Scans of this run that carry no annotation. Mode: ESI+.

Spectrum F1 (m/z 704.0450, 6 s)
685.975 4
645.014 22
644.010 100
622.026 13
602.022 19
84.961 4

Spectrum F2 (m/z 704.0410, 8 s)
645.019 13
644.010 100
602.019 12

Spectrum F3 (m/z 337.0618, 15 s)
337.061 100
279.056 69
261.046 14
247.065 11
235.066 10
233.050 19
221.019 18
204.024 61
203.076 29
178.009 23
175.045 20
146.018 39
138.052 16
132.003 54

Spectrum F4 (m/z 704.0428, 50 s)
645.018 21
644.014 100
622.036 6
602.018 11
84.079 7

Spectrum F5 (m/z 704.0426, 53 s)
685.986 5
677.995 6
645.015 18
644.011 100
602.025 16
582.018 7
84.080 6

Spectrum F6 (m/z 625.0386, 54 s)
623.032 19
622.029 100
540.006 12
477.989 5

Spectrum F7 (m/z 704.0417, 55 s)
685.995 5
645.011 18
644.009 100
622.036 8
602.022 14
582.015 5
84.083 7

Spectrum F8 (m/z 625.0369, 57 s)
623.032 19
622.029 100
558.017 4
540.006 12
477.990 4

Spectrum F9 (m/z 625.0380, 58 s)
623.032 19
622.029 100
558.017 4
540.006 12
477.990 5

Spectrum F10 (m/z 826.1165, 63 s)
623.032 12
622.030 100
205.097 14
189.074 5
188.070 43

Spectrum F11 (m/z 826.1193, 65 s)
623.031 17
622.029 100
205.097 14
189.075 6
188.071 35

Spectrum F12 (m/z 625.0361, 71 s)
623.032 18
622.029 100
540.006 11
477.989 4

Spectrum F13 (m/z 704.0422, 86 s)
645.018 16
644.010 100
622.035 7
602.019 13
84.081 8

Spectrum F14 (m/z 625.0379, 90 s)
623.031 19
622.029 100
540.006 11
477.989 5

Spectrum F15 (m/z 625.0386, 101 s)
623.031 19
622.029 100
558.017 4
540.006 13
477.990 4

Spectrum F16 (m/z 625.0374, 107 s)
623.031 20
622.029 100
558.017 5
540.006 12
477.989 5

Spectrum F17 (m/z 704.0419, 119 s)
685.981 4
645.009 19
644.012 100
622.031 10
602.022 14
84.082 5

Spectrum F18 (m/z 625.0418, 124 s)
623.032 19
622.029 100
540.006 12
477.989 4

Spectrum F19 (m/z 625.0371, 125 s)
623.032 19
622.029 100
558.017 4
540.007 12
477.989 5

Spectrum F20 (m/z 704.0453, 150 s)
685.988 7
646.029 6
645.014 10
644.012 100
622.028 6
602.023 10

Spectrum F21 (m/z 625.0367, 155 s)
623.032 19
622.029 100
540.006 12
477.989 4

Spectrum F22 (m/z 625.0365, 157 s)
623.032 20
622.029 100
540.007 12
477.990 5

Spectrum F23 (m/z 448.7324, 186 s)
409.222 14
313.188 8
297.136 22
296.137 100
278.126 7
230.080 12
225.097 70
208.071 9
207.087 7
197.103 7
175.119 7
157.136 9
116.035 7
84.046 9

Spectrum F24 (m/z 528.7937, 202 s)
528.791 83
484.299 6
366.174 8
365.217 16
364.716 44
364.215 100
355.701 17
328.201 7
251.165 11
215.138 9
187.144 77
175.119 14
158.091 6
112.085 10

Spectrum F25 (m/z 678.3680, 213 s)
643.361 13
642.356 39
511.286 6
345.176 10
339.203 10
329.181 9
327.165 9
258.144 21
240.134 15
201.124 32
175.119 12
174.132 12
173.129 100
86.097 8

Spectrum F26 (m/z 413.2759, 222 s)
230.158 14
229.154 100
185.130 5
169.099 4
157.134 9
86.096 9
70.066 20

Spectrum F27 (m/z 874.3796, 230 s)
874.381 100
865.862 17
865.366 19
675.339 14
674.341 19
527.272 31
497.199 23
369.199 19
337.151 13
240.135 21
230.078 16
213.096 17
87.056 13
72.081 14

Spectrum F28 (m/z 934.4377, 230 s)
934.435 100
803.344 54
786.336 22
785.336 47
714.295 24
690.255 63
672.246 43
603.223 56
585.216 30
532.189 39
514.179 22
385.140 26
288.120 26
217.083 34

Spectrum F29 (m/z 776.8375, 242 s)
685.349 32
684.346 98
627.325 41
497.198 43
480.257 96
382.171 31
337.153 30
334.189 23
333.188 100
268.128 27
246.157 29
240.135 45
230.078 25
175.119 51

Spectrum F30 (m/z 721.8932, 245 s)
721.894 22
564.295 13
563.286 57
562.296 23
494.260 16
425.241 23
353.219 25
326.172 36
294.183 37
260.142 26
213.086 28
197.128 18
169.134 49
129.103 100

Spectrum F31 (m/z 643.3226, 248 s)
602.030 24
337.200 8
322.186 18
252.110 14
224.116 10
201.123 40
201.085 14
195.093 8
175.117 13
174.131 7
173.130 100
173.089 8
110.073 27
86.097 25

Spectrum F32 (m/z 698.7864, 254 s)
622.034 10
612.237 11
497.198 17
382.169 10
344.122 10
337.153 10
268.130 13
244.092 9
240.136 14
235.107 13
207.115 11
177.087 87
159.076 10
120.081 100

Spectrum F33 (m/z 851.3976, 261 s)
813.323 18
682.285 19
585.766 54
585.264 47
472.182 13
471.183 41
457.262 16
385.133 16
345.184 14
344.181 100
215.138 66
212.103 18
187.144 44
175.118 17

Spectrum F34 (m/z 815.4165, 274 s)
815.417 100
806.913 22
806.411 14
714.888 20
714.393 15
661.368 11
540.244 15
522.234 19
427.157 39
409.149 22
340.126 49
322.116 28
225.098 23
110.071 35

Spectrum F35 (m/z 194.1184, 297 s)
176.951 29
175.956 18
174.955 100
173.961 14
146.958 21
145.965 6
135.043 38
122.958 8
120.082 6
110.981 7
108.985 11
107.049 14
105.068 6
88.959 7

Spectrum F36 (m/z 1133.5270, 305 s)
1133.539 76
1010.478 28
1009.971 47
1009.477 92
1008.976 100
697.342 17
550.268 18
536.257 23
449.220 20
421.222 26
302.151 53
249.125 22
221.128 63
155.080 21

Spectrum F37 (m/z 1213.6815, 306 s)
1213.683 100
819.464 6
704.433 6
623.332 7
591.353 10
511.258 4
510.254 8
439.248 10
395.228 10
311.213 4
310.215 8
170.972 4

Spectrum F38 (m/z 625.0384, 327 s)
623.032 20
622.029 100
540.006 12
477.990 4

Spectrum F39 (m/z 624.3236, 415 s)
622.029 100
540.007 12
477.990 4

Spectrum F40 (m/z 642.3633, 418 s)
606.330 6
588.324 5
570.319 6
559.319 13
558.318 30
541.312 8
540.307 11
489.143 7
340.290 23
339.290 100
220.038 6
188.092 29
152.068 12
122.058 10

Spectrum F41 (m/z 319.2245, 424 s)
319.226 15
317.181 100
301.213 22
194.051 12
193.035 11
161.064 13
161.012 11
146.996 40
128.985 18
110.976 26
84.959 16

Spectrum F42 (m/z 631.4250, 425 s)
354.204 15
353.200 71
336.193 20
335.190 100
318.182 5
317.179 37

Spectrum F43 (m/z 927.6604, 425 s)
632.425 10
631.424 22
614.418 9
613.415 22
597.412 5
596.407 19
595.403 45
371.211 13
354.205 18
353.200 84
341.206 6
336.194 20
335.190 100
317.179 31

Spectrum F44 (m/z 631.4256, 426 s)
354.201 15
353.201 100
337.202 5
336.191 26
335.190 98
318.183 9
317.179 42

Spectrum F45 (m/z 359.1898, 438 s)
359.190 71
343.185 10
342.181 22
341.179 100
262.049 6
241.076 5
228.069 5
196.038 5
165.024 6
137.028 7
128.986 9
110.976 8
105.002 7
97.968 9

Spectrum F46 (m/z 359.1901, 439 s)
359.189 63
343.193 7
342.183 16
341.179 100
229.055 8
228.065 6
209.047 6
207.034 6
201.046 7
189.047 5
185.093 5
166.031 6
81.071 5
71.950 5

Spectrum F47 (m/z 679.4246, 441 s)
379.216 18
377.198 18
361.206 27
360.194 22
359.191 100
343.192 11
342.181 20
341.178 88

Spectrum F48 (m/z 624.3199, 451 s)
622.029 100
558.018 4
540.006 13
477.990 5

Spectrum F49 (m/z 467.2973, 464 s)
467.300 9
448.317 7
392.294 6
313.329 5
312.328 24
295.318 16
294.316 100

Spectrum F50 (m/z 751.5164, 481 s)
751.517 100
493.390 3
425.275 3

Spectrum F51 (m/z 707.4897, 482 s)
707.492 100
704.494 2

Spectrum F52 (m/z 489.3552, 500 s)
489.355 100
487.339 11
439.351 2
277.216 3
171.137 3
153.127 7
145.100 4

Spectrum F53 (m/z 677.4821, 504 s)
677.480 100
374.220 4
373.212 9
367.189 3
353.265 17
351.220 3

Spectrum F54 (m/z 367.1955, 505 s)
367.194 100
231.070 6
209.048 6
123.010 5
97.968 7

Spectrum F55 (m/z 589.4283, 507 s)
589.429 100
587.436 3
558.023 2
531.331 2

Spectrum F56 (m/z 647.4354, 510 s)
362.208 9
361.205 39
345.238 5
344.198 20
343.195 100

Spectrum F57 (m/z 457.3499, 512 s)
457.350 100
455.318 5
455.221 3
417.208 4
311.142 3
237.113 5
123.080 5
123.043 7
121.065 4

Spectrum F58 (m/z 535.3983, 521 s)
535.404 27
533.375 16
501.389 10
499.343 9
421.239 11
349.211 11
343.262 5
341.258 5
340.253 12
339.250 100
279.234 6
163.148 5
161.132 5
135.115 7

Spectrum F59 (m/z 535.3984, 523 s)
535.397 33
533.382 12
499.337 6
422.234 6
421.234 5
349.212 4
340.253 23
339.252 100
339.212 5
161.133 5

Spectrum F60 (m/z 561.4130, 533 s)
561.413 100
559.400 7
559.132 1
558.390 1
545.421 1
544.406 1
543.403 2
339.250 2
338.238 1
337.234 3
283.192 1
281.171 2

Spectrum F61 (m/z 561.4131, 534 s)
561.413 100
559.401 6
559.317 1
559.130 16
558.383 1
544.405 1
543.404 1
339.249 3
338.241 1
337.237 4
283.189 4
282.173 1
281.172 3
165.091 1

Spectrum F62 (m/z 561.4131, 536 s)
561.412 100
559.403 9
559.132 76
543.404 3
340.255 4
339.248 14
283.186 8
281.170 10

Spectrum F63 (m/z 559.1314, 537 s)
559.130 100
557.463 3
557.390 14
543.394 3
423.250 4
357.067 5
339.252 8
337.232 4
301.058 4
299.061 4
283.188 8
281.174 9
224.065 3
223.063 3

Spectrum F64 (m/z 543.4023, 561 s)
543.400 100
541.525 6
541.426 6
541.383 19
540.542 6
311.298 5
223.170 5
184.889 10
165.094 6
133.102 5
107.085 6
101.058 7

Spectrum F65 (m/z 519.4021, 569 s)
519.398 24
517.424 11
517.383 22
321.239 8
303.229 16
240.164 18
239.161 100
237.144 7
237.114 7
221.153 6
219.136 6
210.183 6
147.116 6
121.101 7

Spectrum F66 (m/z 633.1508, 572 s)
633.148 100
631.456 3
616.463 3
358.067 5
357.065 6
356.072 5
355.065 6
299.063 4
287.007 3
227.039 4
226.045 4
225.063 5
224.059 5
223.063 7

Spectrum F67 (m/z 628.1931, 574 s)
625.039 15
371.100 17
360.027 12
359.029 21
357.067 21
356.072 25
355.070 100
299.063 24
285.007 18
281.048 15
266.998 29
225.044 19
224.061 12
223.063 31

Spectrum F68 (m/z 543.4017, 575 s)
543.401 100
541.535 5
541.408 9
401.274 7
262.145 9
261.143 51
243.147 8
165.090 17
165.059 5
163.152 5

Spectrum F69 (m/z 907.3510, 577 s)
907.350 100
887.366 1
886.359 1
515.195 1

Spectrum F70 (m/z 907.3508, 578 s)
907.350 100
887.370 1
886.366 3
786.293 1
739.385 1
543.402 1
516.195 1
515.197 1
425.136 1
376.134 1
286.991 1
194.116 1
140.069 1
119.084 1

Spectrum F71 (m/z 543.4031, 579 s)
543.402 100
540.528 7
401.260 6
321.239 6
261.145 15
165.092 9
137.085 5

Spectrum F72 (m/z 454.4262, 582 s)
452.422 10
436.414 37
413.268 13
408.422 43
271.318 16
270.315 100
268.299 26
185.135 10
184.131 39
167.128 11
166.122 58
138.128 50
121.100 12
85.103 20

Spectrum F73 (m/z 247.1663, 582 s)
165.111 8
148.086 19
125.087 8
124.087 100
107.059 11

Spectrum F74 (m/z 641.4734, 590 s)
641.474 47
639.455 4
362.236 15
361.232 100
359.222 12
325.213 7

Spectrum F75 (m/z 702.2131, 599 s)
429.088 27
371.100 28
360.029 13
359.028 54
357.068 23
356.071 38
355.071 100
341.018 15
300.061 15
299.062 41
285.010 31
281.051 17
225.044 13
223.063 46

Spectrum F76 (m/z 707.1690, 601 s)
707.169 100
373.094 4
361.025 8
360.032 3
359.031 4
358.072 3
357.068 11
356.070 7
355.073 7
299.062 7
287.005 4
285.012 6
224.065 3
223.063 4

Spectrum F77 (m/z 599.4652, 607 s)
599.465 100
597.449 14
321.240 7
299.252 6
281.246 17
263.234 8
245.226 9
195.100 5
153.091 7
151.147 7
149.130 7
123.117 8
97.102 6
95.085 6

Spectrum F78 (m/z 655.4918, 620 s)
655.492 100
653.479 12
621.445 4
375.253 4
372.967 3
343.223 7
338.281 4
337.280 4
319.226 8
284.816 4

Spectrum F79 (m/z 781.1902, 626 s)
781.187 100
431.083 4
430.089 5
372.102 7
371.096 4
361.023 4
358.070 6
357.067 11
356.072 10
355.072 9
301.061 5
299.061 8
285.013 4
223.064 6

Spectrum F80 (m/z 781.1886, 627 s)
781.188 100
431.088 5
373.097 4
361.028 5
360.029 4
359.029 5
357.067 13
356.071 11
355.071 13
301.061 4
300.061 5
299.063 7
285.009 5
223.062 5

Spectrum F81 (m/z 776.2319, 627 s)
445.119 12
429.089 23
371.101 33
361.026 10
359.029 32
357.067 21
356.070 31
355.070 100
341.020 15
299.062 39
297.082 12
285.010 25
281.053 15
223.063 32

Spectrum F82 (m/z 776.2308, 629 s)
429.085 21
372.100 9
371.101 32
361.027 8
359.027 30
357.066 24
356.071 30
355.071 100
341.018 11
299.061 38
285.009 26
281.054 12
225.045 8
223.063 29

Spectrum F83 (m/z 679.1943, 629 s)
264.848 14
144.935 6
142.938 100

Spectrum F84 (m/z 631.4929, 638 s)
631.491 100
629.540 6
629.431 4
357.067 3
356.066 8
355.070 6
319.228 5
313.270 3
223.061 3
190.903 5
135.118 3
123.044 4
73.048 3

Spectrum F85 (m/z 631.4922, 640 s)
631.490 100
629.566 5
629.500 5
375.251 7
356.074 7
355.069 6
319.225 13
319.120 5
313.273 11
299.061 12
285.013 6
224.065 6
223.064 8

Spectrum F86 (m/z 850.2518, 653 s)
445.119 12
429.089 25
372.103 14
371.100 37
359.029 28
357.068 20
356.071 36
355.070 100
341.019 12
299.061 29
297.084 9
285.010 17
281.051 12
223.064 22

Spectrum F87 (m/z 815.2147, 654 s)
415.038 16
359.029 39
357.070 18
356.068 41
355.068 100
300.061 20
299.061 55
285.010 21
281.052 17
239.094 46
225.042 20
221.083 22
167.055 20
149.044 24

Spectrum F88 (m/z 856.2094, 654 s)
856.206 100
371.101 15
359.030 13
358.070 22
357.068 56
356.069 40
355.069 45
301.062 13
300.061 19
299.063 33
287.007 16
285.008 14
224.064 14
223.063 17

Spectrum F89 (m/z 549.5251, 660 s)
547.514 62
547.370 58
532.514 100
379.136 58
307.156 53
298.345 62
163.149 52
125.095 54
123.116 58
121.105 66
111.079 63
109.100 77

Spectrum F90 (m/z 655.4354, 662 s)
655.432 100
461.296 14
460.292 56
446.275 5
445.271 24
397.149 5
311.142 5
255.136 8
221.111 5
221.077 6
197.080 4
190.910 5
181.085 6

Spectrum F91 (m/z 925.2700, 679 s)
445.121 17
431.085 13
430.087 15
429.088 34
372.102 19
371.101 44
359.028 32
357.069 21
356.071 36
355.070 100
341.019 12
299.062 28
285.010 14
223.063 19

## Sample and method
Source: Homo sapiens
Mass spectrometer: maXis
Sample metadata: clinical group: HIV-, Never MDD; material: blood plasma
Project: HNRC Plasma Samples - HIV+ and Control Patients - U19
Repository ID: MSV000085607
